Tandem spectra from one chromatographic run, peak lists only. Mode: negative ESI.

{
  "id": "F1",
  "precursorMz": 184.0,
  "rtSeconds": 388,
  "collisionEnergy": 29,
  "MZ": [170.7,167.0,165.9,164.8,155.0,153.9,147.0,145.9,144.7,141.0,140.0,139.0,133.8,132.9,131.9,123.8,122.7,121.7,120.9,119.6,115.8,115.1,108.8,92.9,91.9,90.8,88.8,68.8],
  "relInt": [13.6,7.9,85.6,100.0,18.5,20.9,36.2,29.3,10.8,33.8,15.7,35.7,7.6,17.4,14.9,28.1,28.6,9.1,19.3,27.2,12.1,13.9,7.6,17.0,11.8,16.7,49.5,7.7]
}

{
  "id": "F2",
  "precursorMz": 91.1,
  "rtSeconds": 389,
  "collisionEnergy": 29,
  "MZ": [90.7,72.9],
  "relInt": [100.0,0.1]
}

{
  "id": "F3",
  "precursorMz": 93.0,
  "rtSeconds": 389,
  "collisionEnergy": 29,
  "MZ": [92.7,73.7,72.9,62.0,60.9],
  "relInt": [100.0,1.0,0.6,0.1,0.8]
}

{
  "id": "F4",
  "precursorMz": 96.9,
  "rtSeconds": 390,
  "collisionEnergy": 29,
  "MZ": [96.7,52.7],
  "relInt": [100.0,2.8]
}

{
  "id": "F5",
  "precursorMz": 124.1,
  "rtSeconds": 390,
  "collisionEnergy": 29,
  "MZ": [123.8,107.9,105.9,104.9,103.8,92.9,91.9,91.0,79.7,79.0,61.8,59.8],
  "relInt": [50.1,2.2,5.9,30.1,6.6,3.9,9.4,2.6,54.2,11.3,100.0,5.7]
}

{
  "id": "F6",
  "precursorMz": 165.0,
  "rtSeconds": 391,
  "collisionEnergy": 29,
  "MZ": [164.9,149.8,148.8,148.2,147.0,146.0,136.9,135.8,133.8,132.8,131.8,122.0,121.0,119.9,118.9,117.9,102.8,101.8,100.9,100.0,92.9,91.7,86.8,75.9,74.9,73.7,60.9,59.8],
  "relInt": [41.0,9.2,71.6,12.5,35.0,7.2,100.0,40.3,16.4,43.6,13.7,6.6,60.0,12.0,8.2,7.2,11.3,72.4,24.1,7.2,24.3,10.5,13.6,13.7,31.1,42.4,7.5,8.0]
}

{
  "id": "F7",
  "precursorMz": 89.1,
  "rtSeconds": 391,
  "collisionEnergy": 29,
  "MZ": [88.7,88.0],
  "relInt": [100.0,10.8]
}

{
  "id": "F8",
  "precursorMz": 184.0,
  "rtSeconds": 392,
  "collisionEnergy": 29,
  "MZ": [166.0,165.0,164.3,156.0,154.9,154.0,153.1,147.9,146.9,145.8,144.8,141.0,139.9,139.0,133.0,131.8,124.0,122.2,120.7,119.8,116.7,115.9,114.8,91.9,90.9,89.9,88.9,68.7],
  "relInt": [100.0,43.4,16.1,8.7,15.9,7.9,14.4,7.3,16.8,29.0,5.8,28.4,16.7,26.1,8.9,13.0,8.7,8.2,18.4,7.5,6.8,8.6,9.6,5.5,12.7,6.0,36.3,9.5]
}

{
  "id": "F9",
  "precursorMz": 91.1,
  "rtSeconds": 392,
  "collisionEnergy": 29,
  "MZ": [75.9,72.9,70.1,59.9,58.9],
  "relInt": [27.8,51.1,44.7,89.3,100.0]
}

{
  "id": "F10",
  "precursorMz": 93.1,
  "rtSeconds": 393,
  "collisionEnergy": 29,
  "MZ": [92.8,60.7],
  "relInt": [100.0,1.1]
}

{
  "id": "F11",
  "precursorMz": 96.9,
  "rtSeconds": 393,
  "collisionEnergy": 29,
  "MZ": [96.7,52.7],
  "relInt": [100.0,3.9]
}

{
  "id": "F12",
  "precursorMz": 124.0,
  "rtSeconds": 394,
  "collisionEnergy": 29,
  "MZ": [123.9,105.7,104.7,103.8,93.0,91.8,79.5,61.7,61.1,59.7],
  "relInt": [32.1,4.5,24.0,7.8,3.3,7.0,95.1,100.0,2.3,3.0]
}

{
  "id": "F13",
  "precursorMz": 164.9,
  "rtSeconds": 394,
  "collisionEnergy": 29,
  "MZ": [164.8,149.9,148.8,148.2,146.9,146.0,138.0,136.9,135.7,133.9,132.8,132.0,120.8,119.8,118.8,117.8,102.9,101.7,100.9,92.8,86.8,83.8,75.7,74.8,73.7,72.9,60.8,59.8],
  "relInt": [35.5,8.6,65.1,7.5,23.7,4.8,5.1,100.0,30.2,8.1,33.4,18.2,40.2,8.6,13.6,8.5,14.1,69.2,14.5,11.6,7.1,8.2,9.0,19.9,26.3,5.3,7.8,6.7]
}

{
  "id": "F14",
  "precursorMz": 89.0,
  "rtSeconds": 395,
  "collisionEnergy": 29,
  "MZ": [88.7,87.9],
  "relInt": [100.0,16.5]
}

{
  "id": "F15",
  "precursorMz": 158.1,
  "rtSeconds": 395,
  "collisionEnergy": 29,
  "MZ": [158.1,140.8,140.0,138.9,130.9,112.8,111.9],
  "relInt": [100.0,0.9,0.6,1.1,0.6,1.3,2.8]
}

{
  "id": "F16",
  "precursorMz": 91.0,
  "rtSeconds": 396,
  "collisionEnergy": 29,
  "MZ": [90.7,88.8,72.0],
  "relInt": [100.0,1.0,0.1]
}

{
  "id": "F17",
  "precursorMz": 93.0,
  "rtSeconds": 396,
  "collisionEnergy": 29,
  "MZ": [92.7,73.9,60.7],
  "relInt": [100.0,1.0,2.0]
}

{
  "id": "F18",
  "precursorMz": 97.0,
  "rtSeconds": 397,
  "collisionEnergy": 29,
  "MZ": [96.7,52.7],
  "relInt": [100.0,3.0]
}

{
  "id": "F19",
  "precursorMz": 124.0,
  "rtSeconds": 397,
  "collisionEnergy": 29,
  "MZ": [123.8,105.8,104.9,103.8,91.8,90.9,79.8,79.1,61.8,60.8],
  "relInt": [33.3,4.2,15.9,3.4,2.2,2.3,63.7,19.4,100.0,3.0]
}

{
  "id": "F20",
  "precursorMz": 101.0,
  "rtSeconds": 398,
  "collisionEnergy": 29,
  "MZ": [100.8,82.9,81.7,72.9],
  "relInt": [100.0,0.4,1.8,1.1]
}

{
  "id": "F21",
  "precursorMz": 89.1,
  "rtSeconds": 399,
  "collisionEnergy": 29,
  "MZ": [88.7,74.9],
  "relInt": [100.0,0.2]
}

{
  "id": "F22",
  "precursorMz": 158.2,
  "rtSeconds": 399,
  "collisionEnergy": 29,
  "MZ": [158.1,140.0,139.0,128.9,114.8,113.0,111.9],
  "relInt": [100.0,0.7,2.1,1.1,1.2,1.9,2.8]
}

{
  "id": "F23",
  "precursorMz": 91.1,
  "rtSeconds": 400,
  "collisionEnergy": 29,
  "MZ": [90.7,89.3,71.1],
  "relInt": [100.0,2.5,0.2]
}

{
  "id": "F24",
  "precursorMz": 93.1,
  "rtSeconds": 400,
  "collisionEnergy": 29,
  "MZ": [92.9,60.8],
  "relInt": [100.0,1.1]
}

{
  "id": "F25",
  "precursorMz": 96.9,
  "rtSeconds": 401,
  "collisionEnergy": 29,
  "MZ": [96.8,52.7],
  "relInt": [100.0,3.3]
}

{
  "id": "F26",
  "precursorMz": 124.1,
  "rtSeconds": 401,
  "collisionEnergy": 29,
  "MZ": [123.9,104.8,103.8,92.9,92.0,79.6,78.8,61.7,59.7],
  "relInt": [30.5,11.0,4.7,2.7,2.7,77.1,5.4,100.0,3.1]
}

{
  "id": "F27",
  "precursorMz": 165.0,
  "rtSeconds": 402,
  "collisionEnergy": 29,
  "MZ": [165.0,149.8,148.8,147.0,145.9,138.0,136.8,135.8,134.9,133.9,132.8,131.9,121.8,120.9,120.1,118.9,114.9,105.9,102.8,101.7,100.9,92.8,86.8,75.9,74.9,73.8,60.8,59.8],
  "relInt": [49.0,10.3,80.2,31.7,9.3,8.4,100.0,50.5,22.9,22.4,40.3,21.5,10.4,70.4,15.8,14.6,9.1,11.1,28.6,76.4,31.3,24.6,16.6,9.6,24.4,33.8,14.4,12.2]
}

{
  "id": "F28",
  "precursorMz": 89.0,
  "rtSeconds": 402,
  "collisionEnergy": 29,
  "MZ": [88.8,87.9],
  "relInt": [100.0,9.9]
}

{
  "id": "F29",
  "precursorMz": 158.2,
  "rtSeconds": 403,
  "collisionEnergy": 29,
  "MZ": [158.1,138.9,129.1,112.9,111.7,96.9],
  "relInt": [100.0,1.0,0.5,1.3,2.5,0.7]
}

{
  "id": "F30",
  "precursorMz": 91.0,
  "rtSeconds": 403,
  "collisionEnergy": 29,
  "MZ": [90.7,59.9],
  "relInt": [100.0,0.1]
}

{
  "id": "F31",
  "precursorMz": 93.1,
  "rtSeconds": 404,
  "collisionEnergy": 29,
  "MZ": [92.8,73.8,72.8],
  "relInt": [100.0,1.5,2.2]
}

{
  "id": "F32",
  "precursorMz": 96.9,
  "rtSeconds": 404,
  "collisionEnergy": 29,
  "MZ": [96.8,52.7],
  "relInt": [100.0,3.0]
}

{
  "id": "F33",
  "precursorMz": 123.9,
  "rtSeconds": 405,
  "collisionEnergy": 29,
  "MZ": [123.8,104.8,103.7,91.9,79.7,78.4,61.8,59.8],
  "relInt": [33.1,11.3,5.8,2.3,100.0,3.3,100.0,2.1]
}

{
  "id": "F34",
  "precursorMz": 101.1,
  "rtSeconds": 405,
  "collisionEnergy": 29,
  "MZ": [100.8,74.9,73.9],
  "relInt": [100.0,0.2,0.3]
}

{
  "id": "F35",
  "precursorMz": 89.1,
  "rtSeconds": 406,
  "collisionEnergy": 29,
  "MZ": [88.7,87.7],
  "relInt": [100.0,7.5]
}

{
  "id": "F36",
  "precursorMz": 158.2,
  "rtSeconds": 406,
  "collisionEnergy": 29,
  "MZ": [158.0,140.9,139.0,128.8,116.0,115.0,112.9,111.8,96.9],
  "relInt": [100.0,0.6,1.7,0.8,0.6,0.9,2.1,2.5,1.3]
}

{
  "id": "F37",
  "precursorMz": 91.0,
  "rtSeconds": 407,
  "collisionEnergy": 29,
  "MZ": [90.8,77.0,71.9,61.0],
  "relInt": [100.0,0.1,0.2,0.1]
}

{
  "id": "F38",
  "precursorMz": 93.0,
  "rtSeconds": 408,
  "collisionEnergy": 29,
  "MZ": [92.8,72.8],
  "relInt": [100.0,1.2]
}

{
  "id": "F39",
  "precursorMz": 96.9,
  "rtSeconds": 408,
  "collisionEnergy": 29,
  "MZ": [96.7,52.7],
  "relInt": [100.0,3.5]
}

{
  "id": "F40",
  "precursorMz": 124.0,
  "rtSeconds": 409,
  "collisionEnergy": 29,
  "MZ": [123.9,105.9,104.9,104.0,79.5,61.6],
  "relInt": [34.4,4.2,8.0,4.9,75.0,100.0]
}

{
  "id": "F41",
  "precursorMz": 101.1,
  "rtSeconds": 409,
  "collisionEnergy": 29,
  "MZ": [100.7,81.8],
  "relInt": [100.0,1.5]
}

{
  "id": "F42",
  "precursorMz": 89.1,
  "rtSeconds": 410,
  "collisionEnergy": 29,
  "MZ": [88.9,87.9],
  "relInt": [100.0,7.7]
}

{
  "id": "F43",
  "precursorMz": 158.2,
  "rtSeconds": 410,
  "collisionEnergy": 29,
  "MZ": [158.0,139.9,139.0,112.9,111.8],
  "relInt": [100.0,0.6,1.7,2.3,1.9]
}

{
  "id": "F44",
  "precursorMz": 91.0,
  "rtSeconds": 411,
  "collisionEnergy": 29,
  "MZ": [90.8,89.1,71.9,60.9],
  "relInt": [100.0,1.4,0.6,0.1]
}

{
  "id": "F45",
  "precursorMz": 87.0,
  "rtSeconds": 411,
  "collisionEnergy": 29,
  "MZ": [86.8,85.9],
  "relInt": [100.0,14.2]
}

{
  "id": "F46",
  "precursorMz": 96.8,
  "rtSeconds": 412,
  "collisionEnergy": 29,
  "MZ": [96.7,52.7],
  "relInt": [100.0,2.9]
}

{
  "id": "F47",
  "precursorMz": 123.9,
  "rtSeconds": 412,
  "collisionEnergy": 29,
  "MZ": [123.9,105.9,105.0,104.1,91.8,79.8,79.2,61.6],
  "relInt": [40.3,7.3,10.4,5.8,3.5,47.6,37.2,100.0]
}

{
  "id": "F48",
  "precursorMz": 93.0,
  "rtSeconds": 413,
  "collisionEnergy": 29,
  "MZ": [92.8,72.9,62.0],
  "relInt": [100.0,0.3,0.1]
}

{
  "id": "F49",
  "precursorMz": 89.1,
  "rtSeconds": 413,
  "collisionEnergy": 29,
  "MZ": [88.7,87.7],
  "relInt": [100.0,8.2]
}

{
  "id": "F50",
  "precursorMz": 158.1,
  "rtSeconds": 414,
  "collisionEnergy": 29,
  "MZ": [158.0,139.9,138.9,112.9,111.7,96.8],
  "relInt": [100.0,0.5,2.1,2.7,2.2,1.4]
}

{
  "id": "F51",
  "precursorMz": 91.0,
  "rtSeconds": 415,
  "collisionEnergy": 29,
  "MZ": [90.7,59.9],
  "relInt": [100.0,0.1]
}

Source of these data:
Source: Nicotiana tabacum
Preparation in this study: Lyophilized leaf (6 mg) extracted in methanol with recovery standards on a MicroLab STAR system; split for LC and GC. LC-MS on Thermo LTQ in positive and negative ion modes.
Method: LC-MS negative ion mode, Thermo LTQ
Material: leaf
Strain: White Burley
Data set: M-CMV infected Nicotiana tabacum
Repository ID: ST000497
